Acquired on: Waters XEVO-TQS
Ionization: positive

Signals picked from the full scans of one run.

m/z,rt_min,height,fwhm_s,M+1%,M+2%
140.823,1.65,4.3e6,46,-,-
115.861,1.65,4.1e6,6,-,-
147.736,1.67,4.3e6,7,-,-
117.845,1.67,4.3e6,62,-,-
60.689,1.69,5.1e6,7,-,-
199.388,1.69,4.8e6,48,-,-
301.156,1.69,4.4e6,39,-,-
199.324,1.69,4.2e6,13,-,-
162.137,1.70,5.5e6,154,-,-
161.369,1.70,4.4e6,82,-,-
199.516,1.72,5.5e6,103,-,-
198.876,1.74,4.8e6,63,-,-
162.201,1.75,5.7e6,14,-,-
300.900,1.75,5.6e6,18,-,-
117.653,1.79,4.4e6,22,-,-
61.201,1.80,4.5e6,8,-,-
60.881,1.80,4.4e6,9,-,-
60.369,1.80,4.2e6,17,-,-
74.258,1.82,5.5e6,329,-,-
97.748,1.82,5.0e6,62,-,-
117.909,1.82,4.7e6,168,-,-
157.337,1.84,5.8e6,35,-,-
162.265,1.84,4.3e6,11,-,-
123.862,1.85,4.9e6,17,-,-
97.620,1.87,4.6e6,15,-,-
102.036,1.87,4.5e6,24,-,-
282.915,1.87,4.2e6,6,-,-
218.717,1.87,4.1e6,15,-,-
300.708,1.89,5.8e6,26,-,-
200.220,1.94,4.7e6,61,-,-
133.719,1.94,4.3e6,30,-,-
117.717,1.94,4.1e6,70,-,-
219.102,1.96,4.6e6,16,-,-
142.231,1.99,4.4e6,26,-,-
190.875,1.99,4.2e6,20,-,-
88.019,1.99,4.1e6,22,-,-
97.684,2.02,5.1e6,37,-,-
141.527,2.04,5.5e6,274,-,-
133.975,2.06,4.1e6,9,-,-
301.924,2.07,5.2e6,7,-,-
144.984,2.07,4.2e6,12,-,-
302.308,2.07,4.1e6,5,-,-
301.796,2.07,4.0e6,5,-,-
121.302,2.09,6.8e6,32,-,-
302.180,2.09,5.6e6,6,-,-
302.052,2.09,5.0e6,6,-,-
302.116,2.09,4.6e6,6,-,-
301.988,2.09,4.1e6,5,-,-
301.732,2.11,4.2e6,8,-,-
97.044,2.12,9.3e6,32,-,-
117.397,2.12,5.4e6,66,-,-
97.236,2.12,4.9e6,62,-,-
115.797,2.12,4.7e6,22,-,-
193.691,2.14,4.8e6,8,-,-
199.004,2.14,4.7e6,26,-,-
118.229,2.16,5.0e6,12,-,-
300.516,2.17,5.1e6,20,-,-
88.083,2.17,4.3e6,18,-,-
300.452,2.17,4.1e6,32,-,-
198.684,2.19,5.7e6,112,-,-
191.003,2.21,5.3e6,21,-,-
60.945,2.22,5.0e6,112,-,-
128.022,2.22,4.1e6,34,-,-
198.940,2.26,4.1e6,11,-,-
100.180,2.27,1.9e7,7,-,-
99.796,2.27,1.7e7,8,-,-
100.052,2.27,1.7e7,9,-,-
99.732,2.27,1.6e7,7,-,-
99.860,2.27,1.6e7,8,-,-
100.244,2.27,1.4e7,8,-,-
99.604,2.27,1.4e7,8,-,-
99.668,2.27,1.3e7,7,-,-
99.540,2.27,1.1e7,7,-,-
100.308,2.27,1.1e7,7,-,-
99.476,2.27,9.1e6,7,-,-
100.372,2.27,6.1e6,5,-,-
99.412,2.27,4.5e6,6,-,-
99.924,2.29,1.9e7,7,-,-
100.116,2.29,1.7e7,7,-,-
99.988,2.29,1.6e7,7,-,-
148.376,2.31,4.5e6,72,-,-
194.140,2.31,4.1e6,20,-,-
61.201,2.32,4.2e6,87,-,-
117.653,2.34,4.9e6,9,-,-
60.625,2.34,4.7e6,226,-,-
123.798,2.34,4.1e6,5,-,-
61.073,2.36,5.3e6,66,-,-
193.884,2.36,4.3e6,54,-,-
194.012,2.36,4.3e6,19,-,-
193.820,2.37,4.3e6,13,-,-
177.306,2.39,4.3e6,39,-,-
128.214,2.39,4.3e6,15,-,-
201.820,2.41,5.3e6,9,-,-
201.948,2.42,6.0e6,9,-,-
202.140,2.42,5.8e6,4,-,-
202.204,2.42,5.6e6,8,-,-
116.373,2.42,4.7e6,135,-,-
218.782,2.42,4.1e6,7,-,-
202.268,2.42,4.1e6,9,-,-
201.884,2.44,4.5e6,7,-,-
129.686,2.44,4.0e6,12,-,-
147.544,2.46,4.4e6,10,-,-
301.092,2.47,5.0e6,146,-,-
202.076,2.47,4.5e6,9,-,-
202.012,2.47,4.4e6,8,-,-
102.036,2.47,4.2e6,12,-,-
117.973,2.49,4.7e6,15,-,-
218.974,2.49,4.3e6,17,-,-
117.653,2.49,4.2e6,12,-,-
282.979,2.51,4.3e6,37,-,-
134.039,2.52,4.5e6,19,-,-
199.388,2.52,4.4e6,21,-,-
190.939,2.54,4.1e6,27,-,-
147.672,2.54,4.0e6,11,-,-
133.911,2.56,4.5e6,89,-,-
300.580,2.59,4.5e6,135,-,-
118.037,2.59,4.5e6,71,-,-
219.038,2.59,4.2e6,15,-,-
194.140,2.67,4.7e6,12,-,-
176.538,2.71,5.3e6,148,-,-
191.003,2.71,4.3e6,35,-,-
86.483,2.77,5.3e6,238,-,-
87.699,2.77,4.6e6,14,-,-
159.257,2.79,4.0e6,24,-,-
191.131,2.81,4.2e6,36,-,-
96.404,2.82,4.1e6,20,-,-
300.900,2.86,7.1e6,95,-,-
190.747,2.86,4.5e6,14,-,-
60.817,2.87,5.1e6,359,-,-
127.958,2.87,4.3e6,30,-,-
149.208,2.89,4.9e6,178,-,-
117.845,2.89,4.1e6,14,-,-
142.935,2.91,4.6e6,79,-,-
117.717,2.91,4.6e6,35,-,-
110.485,2.91,4.2e6,29,-,-
119.062,2.91,4.2e6,20,-,-
97.748,2.92,4.6e6,23,-,-
300.516,2.96,5.1e6,29,-,-
98.068,2.96,5.0e6,32,-,-
142.551,2.96,4.2e6,18,-,-
193.948,2.97,4.2e6,15,-,-
60.561,2.99,4.2e6,193,-,-
123.606,2.99,4.1e6,9,-,-
191.323,3.01,5.8e6,68,-,-
133.719,3.01,4.5e6,20,-,-
61.137,3.02,5.8e6,137,-,-
128.022,3.02,4.4e6,36,-,-
133.591,3.02,4.2e6,14,-,-
218.654,3.02,4.2e6,26,-,-
193.820,3.04,4.7e6,38,-,-
117.973,3.09,4.2e6,65,-,-
124.118,3.12,4.4e6,10,-,-
98.196,3.12,4.4e6,10,-,-
161.433,3.16,6.3e6,135,-,-
200.220,3.16,4.5e6,69,-,-
142.679,3.17,4.8e6,52,-,-
177.242,3.19,6.2e6,63,-,-
194.012,3.19,5.5e6,31,-,-
199.388,3.19,4.2e6,95,-,-
218.590,3.22,4.3e6,19,-,-
96.468,3.26,5.1e6,106,-,-
161.369,3.26,4.3e6,138,-,-
163.353,3.28,6.1e6,407,-,-
133.719,3.31,4.4e6,21,-,-
134.103,3.33,5.1e6,30,-,-
199.004,3.34,4.5e6,7,-,-
194.076,3.34,4.4e6,53,-,-
118.037,3.36,4.3e6,38,-,-
74.322,3.36,4.1e6,18,-,-
118.101,3.38,4.8e6,109,-,-
96.404,3.39,4.4e6,9,-,-
219.102,3.39,4.3e6,48,-,-
121.302,3.44,4.6e6,51,-,-
190.683,3.44,4.3e6,12,-,-
142.743,3.46,4.7e6,140,-,-
133.975,3.46,4.5e6,34,-,-
190.747,3.48,4.3e6,38,-,-
176.474,3.49,4.4e6,114,-,-
142.871,3.49,4.4e6,47,-,-
162.201,3.51,5.1e6,150,-,-
97.748,3.53,5.0e6,26,-,-
164.249,3.53,4.6e6,112,-,-
141.463,3.53,4.3e6,105,-,-
177.306,3.53,4.1e6,9,-,-
87.699,3.54,4.3e6,59,-,-
118.806,3.54,4.2e6,19,-,-
142.807,3.58,4.6e6,19,-,-
142.999,3.59,5.0e6,157,-,-
301.156,3.69,4.6e6,44,-,-
128.150,3.69,4.3e6,37,-,-
124.054,3.69,4.0e6,11,-,-
180.378,3.71,4.4e6,27,-,-
98.324,3.71,4.2e6,17,-,-
128.022,3.76,5.5e6,23,-,-
162.265,3.76,4.6e6,110,-,-
218.910,3.79,4.2e6,49,-,-
96.468,3.81,6.4e6,11,-,-
134.039,3.83,5.3e6,64,-,-
164.377,3.84,4.3e6,21,-,-
190.811,3.86,4.1e6,13,-,-
133.911,3.89,5.7e6,37,-,-
142.231,3.89,4.4e6,33,-,-
164.249,3.89,4.3e6,83,-,-
282.915,3.89,4.2e6,6,-,-
117.461,3.91,4.2e6,21,-,-
133.527,3.91,4.1e6,26,-,-
193.820,3.96,4.3e6,20,-,-
142.807,3.96,4.2e6,15,-,-
191.131,3.96,4.1e6,27,-,-
177.242,3.98,4.2e6,37,-,-
88.083,4.04,4.6e6,38,-,-
117.781,4.06,4.2e6,31,-,-
194.140,4.08,4.7e6,41,-,-
133.655,4.09,4.5e6,108,-,-
176.474,4.09,4.1e6,30,-,-
165.273,4.09,4.1e6,7,-,-
301.092,4.18,4.3e6,19,-,-
190.875,4.18,4.1e6,33,-,-
117.653,4.23,4.4e6,24,-,-
87.891,4.23,4.1e6,43,-,-
133.783,4.24,4.9e6,123,-,-
282.979,4.28,5.1e6,38,-,-
160.409,4.28,4.6e6,50,-,-
96.468,4.34,4.2e6,13,-,-
218.846,4.36,4.3e6,30,-,-
121.302,4.41,4.7e6,44,-,-
143.191,4.43,4.5e6,10,-,-
97.876,4.46,4.5e6,9,-,-
142.679,4.46,4.2e6,31,-,-
142.615,4.48,5.1e6,38,-,-
148.376,4.48,4.5e6,86,-,-
198.748,4.48,4.2e6,26,-,-
193.948,4.51,5.3e6,47,-,-
133.911,4.51,5.3e6,73,-,-
117.845,4.51,4.3e6,25,-,-
164.377,4.54,4.4e6,84,-,-
97.236,4.54,4.3e6,5,-,-
111.317,4.56,4.6e6,35,-,-
117.717,4.59,4.2e6,25,-,-
199.004,4.61,4.1e6,46,-,-
116.373,4.65,4.4e6,38,-,-
117.909,4.65,4.4e6,14,-,-
134.039,4.68,5.3e6,75,-,-
127.830,4.68,4.9e6,9,-,-
58.513,4.70,6.0e6,426,-,-
98.388,4.70,4.9e6,232,-,-
110.485,4.70,4.6e6,158,-,-
282.915,4.70,4.4e6,7,-,-
140.375,4.70,4.1e6,33,-,-
134.103,4.78,4.6e6,58,-,-
141.463,4.80,4.5e6,48,-,-
98.068,4.80,4.3e6,23,-,-
282.979,4.81,4.5e6,49,-,-
218.782,4.83,4.1e6,20,-,-
101.844,4.85,5.2e6,7,-,-
127.958,4.85,4.6e6,18,-,-
218.974,4.85,4.2e6,9,-,-
301.028,4.88,5.1e6,224,-,-
301.156,4.88,4.5e6,47,-,-
117.653,4.88,4.2e6,27,-,-
118.998,4.88,4.0e6,17,-,-
300.580,4.90,5.2e6,85,-,-
133.719,4.91,4.8e6,112,-,-
97.940,4.91,4.3e6,30,-,-
193.628,4.91,4.1e6,18,-,-
199.388,4.95,4.8e6,12,-,-
176.474,5.03,5.3e6,152,-,-
198.684,5.06,4.2e6,14,-,-
283.107,5.08,4.3e6,5,-,-
191.195,5.10,4.7e6,4,-,-
128.086,5.15,4.4e6,5,-,-
193.628,5.15,4.2e6,12,-,-
191.323,5.16,5.1e6,16,-,-
143.191,5.18,4.4e6,21,-,-
142.935,5.18,4.2e6,83,-,-
117.845,5.23,4.4e6,69,-,-
128.022,5.25,4.7e6,35,-,-
141.399,5.25,4.4e6,20,-,-
87.699,5.25,4.1e6,12,-,-
121.302,5.26,4.2e6,40,-,-
218.910,5.26,4.0e6,78,-,-
142.679,5.33,4.1e6,49,-,-
96.276,5.38,4.9e6,223,-,-
98.132,5.41,4.3e6,29,-,-
300.452,5.46,4.8e6,55,-,-
88.019,5.48,4.5e6,28,-,-
198.812,5.50,4.7e6,37,-,-
159.257,5.56,4.2e6,22,-,-
177.242,5.58,4.6e6,75,-,-
134.039,5.65,5.0e6,26,-,-
199.388,5.65,4.7e6,43,-,-
219.166,5.65,4.1e6,13,-,-
118.229,5.65,4.1e6,16,-,-
157.337,5.66,4.8e6,106,-,-
219.102,5.66,4.4e6,26,-,-
123.926,5.68,4.5e6,16,-,-
200.220,5.70,4.3e6,51,-,-
164.313,5.70,4.2e6,31,-,-
97.748,5.75,4.4e6,10,-,-
301.092,5.76,4.7e6,175,-,-
121.302,5.78,4.6e6,36,-,-
97.940,5.78,4.2e6,49,-,-
133.847,5.85,4.2e6,44,-,-
282.979,5.86,4.7e6,14,-,-
180.378,5.86,4.4e6,25,-,-
218.717,5.86,4.3e6,18,-,-
118.165,5.86,4.2e6,19,-,-
282.915,5.88,4.4e6,39,-,-
194.012,5.90,4.8e6,13,-,-
177.306,5.90,4.1e6,22,-,-
142.615,5.97,4.2e6,10,-,-
133.975,5.98,4.7e6,29,-,-
282.723,6.00,4.5e6,41,-,-
118.229,6.00,4.4e6,27,-,-
161.497,6.03,5.3e6,260,-,-
200.220,6.03,4.2e6,77,-,-
97.748,6.05,4.2e6,25,-,-
118.037,6.08,5.7e6,122,-,-
108.949,6.08,4.1e6,8,-,-
142.999,6.10,4.1e6,23,-,-
109.205,6.12,4.6e6,9,-,-
127.766,6.12,4.4e6,30,-,-
123.926,6.12,4.2e6,12,-,-
108.821,6.13,4.7e6,7,-,-
162.265,6.15,4.3e6,23,-,-
108.885,6.15,4.2e6,8,-,-
282.595,6.18,4.8e6,11,-,-
282.659,6.20,4.8e6,30,-,-
98.004,6.22,5.0e6,62,-,-
190.939,6.22,4.6e6,20,-,-
301.156,6.22,4.6e6,46,-,-
142.295,6.22,4.1e6,8,-,-
117.845,6.25,4.4e6,54,-,-
118.101,6.25,4.2e6,135,-,-
133.911,6.27,4.3e6,9,-,-
144.792,6.27,4.1e6,9,-,-
121.302,6.30,4.7e6,11,-,-
123.798,6.30,4.3e6,9,-,-
149.976,6.30,4.1e6,8,-,-
117.909,6.35,4.7e6,150,-,-
60.497,6.42,4.3e6,24,-,-
98.132,6.43,4.5e6,33,-,-
97.812,6.47,4.1e6,62,-,-
282.723,6.52,4.3e6,4,-,-
142.807,6.55,4.6e6,131,-,-
219.038,6.58,4.1e6,16,-,-
198.812,6.67,4.1e6,36,-,-
110.485,6.72,5.4e6,57,-,-
161.369,6.73,5.0e6,81,-,-
118.806,6.73,4.1e6,36,-,-
300.836,6.78,6.5e6,289,-,-
87.827,6.78,5.2e6,35,-,-
282.787,6.78,4.3e6,15,-,-
61.201,6.78,4.1e6,106,-,-
198.748,6.80,4.5e6,23,-,-
282.851,6.82,4.1e6,25,-,-
118.229,6.83,5.5e6,13,-,-
147.928,6.87,4.1e6,16,-,-
121.302,6.88,4.3e6,29,-,-
133.527,6.90,4.2e6,6,-,-
142.615,6.90,4.2e6,37,-,-
142.231,6.92,4.7e6,25,-,-
148.376,6.95,4.4e6,81,-,-
117.717,6.97,4.7e6,121,-,-
101.972,6.97,4.3e6,40,-,-
164.249,6.98,4.7e6,163,-,-
133.719,6.98,4.4e6,21,-,-
178.906,6.98,4.2e6,7,-,-
160.409,7.00,4.9e6,62,-,-
147.800,7.00,4.4e6,5,-,-
219.102,7.03,4.1e6,6,-,-
190.939,7.08,4.3e6,103,-,-
142.999,7.10,5.0e6,156,-,-
149.720,7.10,4.4e6,13,-,-
87.827,7.10,4.1e6,27,-,-
119.318,7.12,5.9e6,60,-,-
163.289,7.13,4.9e6,71,-,-
143.063,7.13,4.5e6,45,-,-
282.851,7.13,4.4e6,42,-,-
300.516,7.15,4.8e6,178,-,-
144.984,7.15,4.6e6,12,-,-
98.004,7.15,4.3e6,39,-,-
142.935,7.20,4.6e6,78,-,-
176.474,7.22,4.8e6,81,-,-
301.220,7.22,4.1e6,32,-,-
282.787,7.25,4.1e6,22,-,-
199.452,7.35,4.8e6,74,-,-
127.638,7.35,4.1e6,15,-,-
300.644,7.39,6.3e6,234,-,-
218.974,7.40,4.6e6,20,-,-
218.910,7.40,4.2e6,8,-,-
301.156,7.42,5.0e6,52,-,-
60.561,7.42,4.3e6,30,-,-
282.915,7.44,4.8e6,53,-,-
141.399,7.45,5.4e6,24,-,-
117.653,7.45,5.1e6,22,-,-
122.326,7.45,4.9e6,221,-,-
134.039,7.47,4.2e6,25,-,-
191.323,7.49,4.9e6,46,-,-
199.388,7.49,4.2e6,8,-,-
